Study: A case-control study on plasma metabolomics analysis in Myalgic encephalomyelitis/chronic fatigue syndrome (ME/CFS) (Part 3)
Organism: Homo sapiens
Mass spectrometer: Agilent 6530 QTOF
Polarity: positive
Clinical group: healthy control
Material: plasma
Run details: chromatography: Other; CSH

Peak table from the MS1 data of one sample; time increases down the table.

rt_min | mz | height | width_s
11.45 | 352.109 | 2.6e3 | 10
11.45 | 533.912 | 2.6e3 | 4
11.46 | 390.284 | 2.7e3 | 8
11.46 | 252.225 | 3.5e3 | 5
11.46 | 254.241 | 3.2e3 | 16
11.46 | 151.094 | 2.6e3 | 7
11.47 | 440.217 | 5.7e3 | 15
11.47 | 228.106 | 5.6e3 | 11
11.47 | 338.092 | 5.4e3 | 22
11.49 | 238.210 | 4.9e3 | 13
11.49 | 283.261 | 3.0e3 | 8
11.50 | 205.187 | 3.1e3 | 8
11.50 | 136.068 | 3.0e3 | 7
11.51 | 533.904 | 3.4e3 | 22
11.51 | 254.243 | 3.0e3 | 3
11.53 | 453.228 | 7.6e3 | 43
11.56 | 199.174 | 4.0e3 | 26
11.56 | 238.213 | 3.8e3 | 5
11.56 | 194.118 | 3.4e3 | 6
11.56 | 200.076 | 2.4e3 | 10
11.56 | 230.135 | 2.3e3 | 5
11.56 | 250.987 | 2.3e3 | 22
11.57 | 242.225 | 6.6e3 | 19
11.57 | 909.852 | 3.6e3 | 2
11.57 | 159.031 | 2.8e3 | 10
11.57 | 1017.952 | 2.7e3 | 3
11.57 | 281.260 | 2.4e3 | 3
11.59 | 748.038 | 2.5e3 | 28
11.60 | 267.255 | 7.0e3 | 28
11.60 | 135.084 | 6.2e3 | 9
11.61 | 950.907 | 8.4e3 | 7
11.61 | 962.908 | 6.4e3 | 7
11.61 | 228.104 | 5.0e3 | 11
11.61 | 300.285 | 3.8e3 | 4
11.61 | 242.125 | 3.4e3 | 9
11.61 | 195.121 | 3.3e3 | 16
11.61 | 209.234 | 2.4e3 | 3
11.61 | 1002.940 | 9.3e3 | 6
11.61 | 809.789 | 4.5e3 | 2
11.61 | 456.453 | 4.1e3 | 4
11.61 | 1028.959 | 2.8e3 | 6
11.61 | 852.807 | 2.4e3 | 5
11.61 | 352.111 | 2.4e3 | 4
11.62 | 911.804 | 6.1e3 | 6
11.62 | 1016.954 | 5.4e3 | 7
11.62 | 960.888 | 2.5e3 | 3
11.63 | 948.891 | 7.0e3 | 6
11.63 | 964.921 | 6.5e3 | 10
11.63 | 206.090 | 5.1e3 | 29
11.63 | 963.908 | 4.4e3 | 7
11.63 | 426.205 | 4.1e3 | 9
11.63 | 283.262 | 2.7e3 | 9
11.63 | 265.147 | 2.4e3 | 4
11.64 | 258.098 | 3.2e3 | 23
11.64 | 198.180 | 2.6e3 | 4
11.65 | 470.469 | 3.9e3 | 5
11.65 | 195.222 | 3.2e3 | 7
11.65 | 778.600 | 3.0e3 | 11
11.66 | 256.819 | 4.0e3 | 5
11.66 | 1018.969 | 2.5e3 | 5
11.66 | 267.253 | 6.7e3 | 6
11.66 | 167.151 | 2.9e3 | 12
11.66 | 1004.961 | 2.8e3 | 4
11.67 | 1004.950 | 3.7e3 | 6
11.67 | 356.345 | 3.3e3 | 10
11.67 | 134.101 | 2.6e3 | 8
11.68 | 302.144 | 5.4e3 | 15
11.68 | 275.276 | 3.9e3 | 13
11.68 | 579.290 | 2.6e3 | 4
11.68 | 243.210 | 2.4e3 | 3
11.69 | 781.760 | 1.0e4 | 10
11.69 | 934.871 | 1.0e4 | 9
11.69 | 753.719 | 5.8e3 | 9
11.69 | 958.878 | 5.8e3 | 8
11.69 | 230.140 | 3.3e3 | 9
11.69 | 797.780 | 2.5e3 | 13
11.70 | 663.453 | 5.3e3 | 15
11.71 | 1441.321 | 3.6e3 | 4
11.71 | 752.568 | 2.9e3 | 3
11.71 | 338.234 | 2.6e3 | 5
11.71 | 150.027 | 5.6e3 | 8
11.71 | 242.120 | 3.7e3 | 10
11.71 | 450.350 | 2.4e3 | 4
11.73 | 243.212 | 5.0e3 | 5
11.73 | 257.227 | 3.2e3 | 5
11.73 | 165.113 | 2.7e3 | 12
11.73 | 1495.268 | 2.5e3 | 4
11.74 | 738.697 | 5.0e3 | 5
11.74 | 737.694 | 4.8e3 | 6
11.74 | 386.376 | 4.8e3 | 6
11.74 | 300.287 | 4.5e3 | 15
11.74 | 219.209 | 4.0e3 | 4
11.74 | 865.840 | 3.6e3 | 5
11.74 | 934.896 | 3.5e3 | 4
11.74 | 894.847 | 3.3e3 | 12
11.74 | 203.178 | 2.5e3 | 6
11.76 | 787.611 | 9.2e3 | 5
11.76 | 745.624 | 7.3e3 | 8
11.76 | 903.527 | 3.3e3 | 5
11.76 | 732.661 | 3.2e3 | 6
11.76 | 161.131 | 2.8e3 | 6
11.76 | 864.836 | 5.8e3 | 5
11.76 | 381.282 | 5.6e3 | 18
11.76 | 664.458 | 3.5e3 | 9
11.76 | 390.283 | 2.7e3 | 9
11.76 | 890.850 | 2.6e3 | 6
11.77 | 368.269 | 5.9e3 | 10
11.77 | 313.288 | 3.6e3 | 6
11.77 | 353.250 | 3.2e3 | 11
11.77 | 465.372 | 2.5e3 | 10
11.77 | 134.098 | 2.4e3 | 17
11.78 | 946.873 | 5.9e3 | 7
11.78 | 920.860 | 5.8e3 | 6
11.78 | 1432.357 | 3.3e3 | 7
11.78 | 853.802 | 2.9e3 | 10
11.79 | 413.266 | 7.7e3 | 23
11.79 | 922.871 | 4.2e3 | 8
11.79 | 782.763 | 3.6e3 | 13
11.79 | 140.903 | 3.4e3 | 29
11.79 | 506.418 | 3.3e3 | 7
11.80 | 782.752 | 3.3e3 | 3
11.81 | 908.863 | 6.8e3 | 7
11.81 | 323.196 | 2.8e3 | 12
11.81 | 300.145 | 3.7e3 | 9
11.81 | 258.101 | 2.7e3 | 7
11.82 | 167.150 | 2.4e3 | 5
11.83 | 978.936 | 4.3e3 | 8
11.83 | 338.093 | 3.2e3 | 12
11.83 | 230.141 | 3.0e3 | 4
11.83 | 533.908 | 2.9e3 | 5
11.83 | 194.118 | 2.7e3 | 7
11.84 | 144.174 | 9.8e3 | 55
11.84 | 383.357 | 4.5e3 | 3
11.84 | 822.803 | 2.8e3 | 9
11.84 | 390.287 | 2.5e3 | 3
11.85 | 187.060 | 6.0e3 | 20
11.85 | 738.709 | 4.3e3 | 11
11.85 | 750.702 | 2.9e3 | 4
11.85 | 934.878 | 9.9e3 | 4
11.85 | 765.578 | 6.6e3 | 96
11.86 | 199.174 | 3.6e3 | 16
11.87 | 1004.953 | 6.5e3 | 4
11.87 | 1018.965 | 4.9e3 | 4
11.87 | 269.248 | 3.3e3 | 15
11.87 | 992.950 | 3.1e3 | 8
11.87 | 214.087 | 2.6e3 | 6
11.88 | 960.887 | 1.0e4 | 5
11.88 | 1030.970 | 5.5e3 | 5
11.88 | 752.566 | 3.8e3 | 43
11.89 | 188.055 | 4.5e3 | 23
11.89 | 986.908 | 4.3e3 | 6
11.89 | 302.143 | 4.1e3 | 6
11.89 | 265.146 | 3.4e3 | 8
11.89 | 778.602 | 2.8e3 | 7
11.90 | 167.153 | 3.5e3 | 2
11.90 | 1044.981 | 3.1e3 | 10
11.90 | 283.263 | 2.6e3 | 3
11.90 | 752.723 | 5.0e3 | 5
11.90 | 254.822 | 3.9e3 | 11
11.91 | 465.373 | 2.8e3 | 5
11.91 | 140.125 | 2.4e3 | 7
11.92 | 751.706 | 2.7e3 | 3
11.93 | 948.887 | 4.9e3 | 4
11.93 | 196.864 | 3.7e3 | 13
11.93 | 393.286 | 3.1e3 | 9
11.93 | 281.168 | 3.1e3 | 6
11.93 | 946.880 | 2.5e3 | 5
11.93 | 825.771 | 2.3e3 | 4
11.94 | 894.854 | 2.8e3 | 8
11.94 | 545.931 | 2.5e3 | 7
11.94 | 536.907 | 2.3e3 | 8
11.95 | 300.149 | 4.5e3 | 3
11.95 | 138.125 | 3.7e3 | 21
11.95 | 974.911 | 2.8e3 | 6
11.95 | 236.166 | 3.7e3 | 7
11.95 | 249.253 | 2.4e3 | 8
11.95 | 283.261 | 2.4e3 | 13
11.96 | 195.122 | 3.4e3 | 18
11.96 | 924.008 | 2.8e3 | 11
11.96 | 265.143 | 2.6e3 | 7
11.97 | 853.809 | 2.8e3 | 4
11.98 | 1092.922 | 2.4e3 | 8
11.99 | 136.064 | 3.4e3 | 5
12.00 | 764.576 | 1.1e4 | 103
12.00 | 962.908 | 1.1e4 | 3
12.00 | 988.925 | 7.7e3 | 4
12.00 | 1032.977 | 6.0e3 | 4
12.00 | 1047.002 | 4.7e3 | 2
12.00 | 1058.999 | 4.2e3 | 5
12.00 | 450.360 | 3.3e3 | 5
12.00 | 1006.971 | 2.8e3 | 3
12.00 | 159.032 | 2.6e3 | 8
12.00 | 1033.862 | 2.3e3 | 11
12.00 | 936.892 | 4.2e3 | 16
12.00 | 242.124 | 2.7e3 | 9
12.00 | 1020.982 | 2.3e3 | 6
12.01 | 1058.989 | 3.0e3 | 4
12.01 | 960.855 | 2.3e3 | 6
12.02 | 300.145 | 4.6e3 | 12
12.02 | 281.164 | 3.7e3 | 8
12.04 | 950.908 | 4.1e3 | 17
12.04 | 453.229 | 3.3e3 | 13
12.04 | 748.036 | 3.1e3 | 12
12.05 | 976.920 | 2.4e3 | 6
12.05 | 300.286 | 3.7e3 | 11
12.05 | 272.264 | 2.5e3 | 3
12.06 | 666.618 | 4.2e3 | 12
12.06 | 895.852 | 3.1e3 | 6
12.06 | 946.892 | 3.0e3 | 13
12.06 | 876.799 | 2.9e3 | 16
12.06 | 544.924 | 2.3e3 | 20
12.07 | 778.606 | 2.9e3 | 5
12.07 | 1076.916 | 2.7e3 | 7
12.07 | 1034.863 | 2.4e3 | 4
12.08 | 824.771 | 4.2e3 | 21
12.08 | 138.906 | 4.0e3 | 29
12.08 | 302.145 | 3.1e3 | 5
12.08 | 924.005 | 2.9e3 | 10
12.08 | 1017.961 | 2.7e3 | 3
12.09 | 991.941 | 2.9e3 | 4
12.10 | 853.802 | 4.4e3 | 14
12.10 | 450.353 | 2.8e3 | 15
12.10 | 1033.882 | 2.6e3 | 2
12.10 | 908.861 | 3.7e3 | 11
12.10 | 187.057 | 2.9e3 | 6
12.11 | 593.958 | 4.3e3 | 16
12.11 | 825.774 | 2.4e3 | 12
12.11 | 979.946 | 2.3e3 | 5
12.12 | 922.878 | 5.8e3 | 14
12.12 | 960.848 | 2.8e3 | 7
12.13 | 894.845 | 3.8e3 | 12
12.13 | 560.949 | 2.8e3 | 25
12.14 | 300.284 | 3.5e3 | 8
12.14 | 778.611 | 3.0e3 | 6
12.14 | 578.937 | 2.9e3 | 7
12.14 | 198.181 | 2.3e3 | 6
12.15 | 852.800 | 6.6e3 | 13
12.15 | 281.165 | 4.8e3 | 17
12.15 | 368.268 | 4.1e3 | 2
12.15 | 545.929 | 2.6e3 | 17
12.15 | 1074.914 | 7.9e3 | 9
12.15 | 881.834 | 3.6e3 | 11
12.15 | 265.144 | 2.5e3 | 8
12.16 | 390.284 | 3.4e3 | 45
12.16 | 315.228 | 2.5e3 | 6
12.16 | 1092.974 | 2.4e3 | 3
12.17 | 393.283 | 2.5e3 | 5
12.18 | 242.222 | 4.9e3 | 3
12.18 | 393.290 | 4.3e3 | 9
12.18 | 160.085 | 3.6e3 | 6
12.18 | 607.973 | 3.1e3 | 22
12.18 | 524.880 | 2.8e3 | 17
12.18 | 175.216 | 2.7e3 | 12
12.18 | 544.928 | 2.6e3 | 3
12.18 | 960.837 | 2.4e3 | 4
12.19 | 275.278 | 2.8e3 | 5
12.19 | 950.903 | 2.7e3 | 5
12.20 | 390.289 | 2.7e3 | 8
12.20 | 480.394 | 1.1e4 | 40
12.20 | 195.222 | 2.9e3 | 3
12.20 | 1163.080 | 2.7e3 | 4
12.20 | 353.252 | 2.4e3 | 7
12.21 | 1163.092 | 3.1e3 | 2
12.23 | 300.143 | 3.3e3 | 4
12.24 | 187.061 | 3.2e3 | 3
12.24 | 666.624 | 2.9e3 | 7
12.24 | 122.120 | 2.9e3 | 3
12.24 | 258.097 | 2.5e3 | 13
12.24 | 453.233 | 2.5e3 | 9
12.25 | 249.253 | 3.3e3 | 16
12.25 | 1047.021 | 3.0e3 | 2
12.25 | 198.180 | 2.6e3 | 4
12.26 | 269.250 | 4.6e3 | 27
12.26 | 1025.962 | 3.7e3 | 3
12.26 | 167.153 | 2.9e3 | 15
12.26 | 1461.221 | 2.4e3 | 19
12.27 | 1113.064 | 7.5e3 | 3
12.27 | 778.601 | 3.1e3 | 9
12.27 | 1127.076 | 3.0e3 | 3
12.27 | 1042.988 | 2.7e3 | 2
12.27 | 177.128 | 2.3e3 | 21
12.28 | 1275.090 | 4.9e3 | 8
12.29 | 267.254 | 9.3e3 | 51
12.29 | 368.269 | 5.6e3 | 26
12.29 | 150.026 | 4.9e3 | 30
12.29 | 465.378 | 2.7e3 | 31
12.30 | 1391.174 | 3.9e3 | 18
12.30 | 1075.014 | 3.4e3 | 3
12.30 | 494.406 | 2.8e3 | 16
12.30 | 408.252 | 2.4e3 | 3
12.31 | 1096.011 | 4.7e3 | 2
12.31 | 323.195 | 2.5e3 | 14
12.32 | 381.283 | 6.1e3 | 40
12.32 | 1086.024 | 3.0e3 | 2
12.32 | 414.278 | 2.5e3 | 4
12.33 | 352.247 | 9.6e3 | 44
12.33 | 134.100 | 3.3e3 | 15
12.33 | 195.122 | 2.9e3 | 12
12.33 | 1347.131 | 2.7e3 | 17
12.34 | 238.211 | 7.6e3 | 37
12.34 | 393.289 | 3.7e3 | 7
12.35 | 254.242 | 4.6e3 | 25
12.35 | 508.865 | 3.3e3 | 9
12.35 | 518.884 | 2.8e3 | 7
12.35 | 187.060 | 2.7e3 | 7
12.36 | 1189.986 | 2.8e3 | 4
12.36 | 1189.000 | 2.7e3 | 6
12.37 | 521.891 | 2.4e3 | 37
12.38 | 532.901 | 8.7e3 | 52
12.38 | 135.084 | 8.1e3 | 53
12.38 | 329.247 | 2.7e3 | 16
12.38 | 328.263 | 2.6e3 | 3
12.38 | 235.236 | 2.6e3 | 6
12.38 | 590.959 | 2.4e3 | 26
12.39 | 249.251 | 3.4e3 | 5
12.39 | 353.252 | 2.9e3 | 22
12.39 | 198.178 | 2.5e3 | 7
12.39 | 545.930 | 3.1e3 | 10
12.39 | 302.143 | 2.6e3 | 6
12.39 | 501.404 | 2.5e3 | 7
12.39 | 473.373 | 2.5e3 | 3
12.39 | 450.348 | 2.3e3 | 3
12.40 | 1389.173 | 4.1e3 | 18
12.40 | 159.028 | 3.5e3 | 13
12.40 | 578.942 | 3.5e3 | 17
12.40 | 146.070 | 3.2e3 | 37
12.40 | 338.234 | 2.3e3 | 4
12.41 | 136.066 | 3.5e3 | 4
12.41 | 266.240 | 2.9e3 | 6
12.43 | 520.885 | 5.6e3 | 34
12.43 | 560.950 | 3.5e3 | 17
12.43 | 315.232 | 2.7e3 | 10
12.44 | 255.236 | 9.6e3 | 28
12.44 | 252.227 | 7.2e3 | 36
12.44 | 242.224 | 6.4e3 | 55
12.44 | 281.166 | 4.9e3 | 14
12.44 | 275.277 | 3.5e3 | 9
12.44 | 167.153 | 2.9e3 | 6
12.44 | 1504.260 | 2.3e3 | 18
12.44 | 300.147 | 4.7e3 | 12
12.44 | 544.926 | 2.9e3 | 7
12.45 | 160.086 | 3.6e3 | 7
12.45 | 256.822 | 2.4e3 | 4
12.46 | 464.373 | 7.8e3 | 60
12.46 | 473.365 | 2.8e3 | 3
12.46 | 536.916 | 2.5e3 | 5
12.47 | 186.992 | 2.8e3 | 19
12.47 | 481.392 | 2.4e3 | 3
12.47 | 344.234 | 2.3e3 | 5
12.48 | 338.231 | 2.6e3 | 4
12.49 | 283.261 | 2.9e3 | 5
12.49 | 436.338 | 2.5e3 | 4
12.50 | 548.927 | 4.5e3 | 48
12.50 | 748.037 | 2.8e3 | 10
12.50 | 136.065 | 2.7e3 | 3
12.51 | 545.934 | 2.3e3 | 4
12.52 | 481.398 | 2.5e3 | 9
12.54 | 778.606 | 3.0e3 | 9
12.54 | 302.149 | 3.0e3 | 9
12.54 | 242.226 | 6.4e3 | 3
12.55 | 393.288 | 4.0e3 | 10
12.55 | 465.375 | 3.1e3 | 10
12.56 | 406.256 | 3.7e3 | 18
12.56 | 266.242 | 3.1e3 | 28
12.56 | 256.819 | 2.9e3 | 14
12.56 | 329.244 | 2.5e3 | 5
12.57 | 122.055 | 1.1e4 | 14
12.57 | 518.889 | 2.4e3 | 3
12.58 | 535.911 | 6.5e3 | 53
12.58 | 435.320 | 4.4e3 | 28
12.59 | 281.161 | 3.9e3 | 2
12.59 | 209.237 | 2.4e3 | 4
12.59 | 450.360 | 2.4e3 | 6
12.59 | 198.178 | 2.3e3 | 5
12.62 | 533.905 | 4.6e3 | 52
12.62 | 136.068 | 3.1e3 | 5
12.63 | 592.956 | 8.0e3 | 44
12.63 | 606.974 | 5.6e3 | 37
12.63 | 752.566 | 3.2e3 | 6
12.63 | 521.891 | 2.8e3 | 7
12.63 | 508.863 | 2.6e3 | 9
12.63 | 275.277 | 2.5e3 | 3
12.63 | 422.172 | 2.5e3 | 7
12.63 | 522.422 | 2.5e3 | 3
12.64 | 146.154 | 1.1e4 | 36
12.64 | 547.926 | 1.1e4 | 53
12.64 | 506.418 | 9.3e3 | 3
12.64 | 536.910 | 3.1e3 | 9
12.64 | 419.314 | 3.0e3 | 5
12.64 | 544.922 | 2.8e3 | 5
12.64 | 471.366 | 2.7e3 | 2
12.64 | 518.883 | 2.4e3 | 6
12.64 | 368.424 | 1.2e4 | 3
12.64 | 559.949 | 1.1e4 | 4
12.64 | 134.100 | 7.7e3 | 4
12.64 | 249.252 | 7.6e3 | 3
12.64 | 332.328 | 7.2e3 | 3
12.64 | 235.237 | 6.4e3 | 2
12.64 | 153.137 | 5.9e3 | 68
12.64 | 199.173 | 5.7e3 | 7
